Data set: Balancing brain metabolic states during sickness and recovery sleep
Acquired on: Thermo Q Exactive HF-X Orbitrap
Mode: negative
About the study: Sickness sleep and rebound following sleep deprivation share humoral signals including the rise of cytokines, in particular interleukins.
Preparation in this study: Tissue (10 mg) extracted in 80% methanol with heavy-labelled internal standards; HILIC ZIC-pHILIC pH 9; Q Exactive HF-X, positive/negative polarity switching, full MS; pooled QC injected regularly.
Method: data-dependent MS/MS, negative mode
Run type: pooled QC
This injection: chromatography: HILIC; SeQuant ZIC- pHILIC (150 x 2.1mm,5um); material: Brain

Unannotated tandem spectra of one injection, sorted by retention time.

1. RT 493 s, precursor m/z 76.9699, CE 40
<mz>76.970 59.985 59.967</mz>
<height>1.00 0.01 0.02</height>

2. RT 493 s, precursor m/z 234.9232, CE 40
<mz>234.923 229.817 220.147 216.980 216.912 216.862 208.858 205.123 190.849 178.100 156.935 156.895 94.980 78.959</mz>
<height>1.00 0.03 0.49 0.02 0.30 0.03 0.02 0.03 0.11 0.02 0.08 0.04 0.03 0.05</height>

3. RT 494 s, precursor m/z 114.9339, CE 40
<mz>114.934 97.931 87.009 71.050 71.014</mz>
<height>1.00 0.23 0.08 0.10 0.03</height>

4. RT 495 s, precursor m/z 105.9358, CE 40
<mz>105.936 78.959 59.996</mz>
<height>0.46 0.83 1.00</height>

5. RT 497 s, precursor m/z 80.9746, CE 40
<mz>80.975 78.959 62.964</mz>
<height>1.00 0.96 0.05</height>

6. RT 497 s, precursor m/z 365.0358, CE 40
<mz>234.873 224.101 175.023 172.900 156.895 117.019 89.024 71.014 59.013</mz>
<height>0.54 0.38 0.44 0.43 0.67 0.52 1.00 0.48 0.94</height>

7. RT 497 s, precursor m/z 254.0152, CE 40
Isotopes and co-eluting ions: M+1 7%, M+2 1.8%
<mz>61.988</mz>
<height>1.00</height>

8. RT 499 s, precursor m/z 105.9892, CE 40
<mz>105.989 78.959 59.996</mz>
<height>0.12 0.91 1.00</height>

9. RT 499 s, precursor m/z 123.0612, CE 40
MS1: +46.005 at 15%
<mz>108.021 106.981 95.014 79.957 78.959 77.028 75.013 64.970</mz>
<height>0.04 0.04 0.03 1.00 0.42 0.52 0.23 0.03</height>

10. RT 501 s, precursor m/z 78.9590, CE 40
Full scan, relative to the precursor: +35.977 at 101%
<mz>78.959 78.919</mz>
<height>1.00 0.06</height>

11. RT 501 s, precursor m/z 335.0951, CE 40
<mz>124.007 79.957</mz>
<height>1.00 0.11</height>

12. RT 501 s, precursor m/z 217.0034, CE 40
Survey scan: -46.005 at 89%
<mz>217.003 199.851 198.993 173.009 172.991 156.946 144.996 117.001 116.928 99.926 94.980 78.959 76.980 76.970</mz>
<height>0.24 0.83 0.44 0.04 0.04 1.00 0.10 0.06 0.68 0.07 0.11 0.51 0.04 0.13</height>

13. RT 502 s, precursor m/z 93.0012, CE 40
<mz>93.001 76.988 74.991 73.011 65.040</mz>
<height>0.47 0.62 1.00 0.59 0.35</height>

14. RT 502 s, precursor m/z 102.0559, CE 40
<mz>102.056 73.029 71.964 59.014</mz>
<height>1.00 0.76 0.07 0.10</height>

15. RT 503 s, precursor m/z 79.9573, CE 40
<mz>79.957 61.988 51.769</mz>
<height>1.00 0.01 0.01</height>

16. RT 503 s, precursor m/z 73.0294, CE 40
<mz>73.029 72.993</mz>
<height>1.00 0.06</height>

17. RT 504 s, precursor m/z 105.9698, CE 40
<mz>105.970 78.959 59.996</mz>
<height>0.04 0.71 1.00</height>

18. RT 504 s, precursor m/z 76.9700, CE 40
<mz>76.970 59.985 59.967</mz>
<height>1.00 0.01 0.02</height>

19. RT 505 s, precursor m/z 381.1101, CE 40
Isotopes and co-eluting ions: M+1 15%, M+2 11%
<mz>124.007 79.957</mz>
<height>1.00 0.11</height>

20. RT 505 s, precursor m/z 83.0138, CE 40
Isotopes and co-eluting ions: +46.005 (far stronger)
<mz>83.014 55.019</mz>
<height>1.00 0.75</height>

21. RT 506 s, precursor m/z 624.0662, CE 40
<mz>249.022 242.884 124.007 69.990</mz>
<height>0.47 0.06 1.00 0.05</height>

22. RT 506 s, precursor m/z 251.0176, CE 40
<mz>126.003 124.007 81.953 79.957</mz>
<height>0.82 1.00 0.08 0.09</height>

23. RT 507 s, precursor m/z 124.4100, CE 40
<mz>106.981 80.957 79.957</mz>
<height>0.03 0.02 1.00</height>

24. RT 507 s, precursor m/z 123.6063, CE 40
<mz>106.981 79.957</mz>
<height>0.03 1.00</height>

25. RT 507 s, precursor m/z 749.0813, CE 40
<mz>499.049 374.037 249.022 124.007 79.957</mz>
<height>0.03 0.07 0.37 1.00 0.02</height>

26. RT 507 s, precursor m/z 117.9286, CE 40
<mz>117.929 100.926 74.025 72.009</mz>
<height>1.00 0.23 0.55 0.29</height>

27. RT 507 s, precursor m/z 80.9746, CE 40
<mz>80.975 78.959 62.964</mz>
<height>0.98 1.00 0.05</height>

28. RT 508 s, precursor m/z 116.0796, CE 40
<mz>116.080 99.926 73.029</mz>
<height>0.10 1.00 0.04</height>

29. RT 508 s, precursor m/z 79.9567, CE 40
<mz>79.957</mz>
<height>1.00</height>

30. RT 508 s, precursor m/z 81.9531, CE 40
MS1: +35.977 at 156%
<mz>81.953 70.545 56.362</mz>
<height>1.00 0.02 0.02</height>
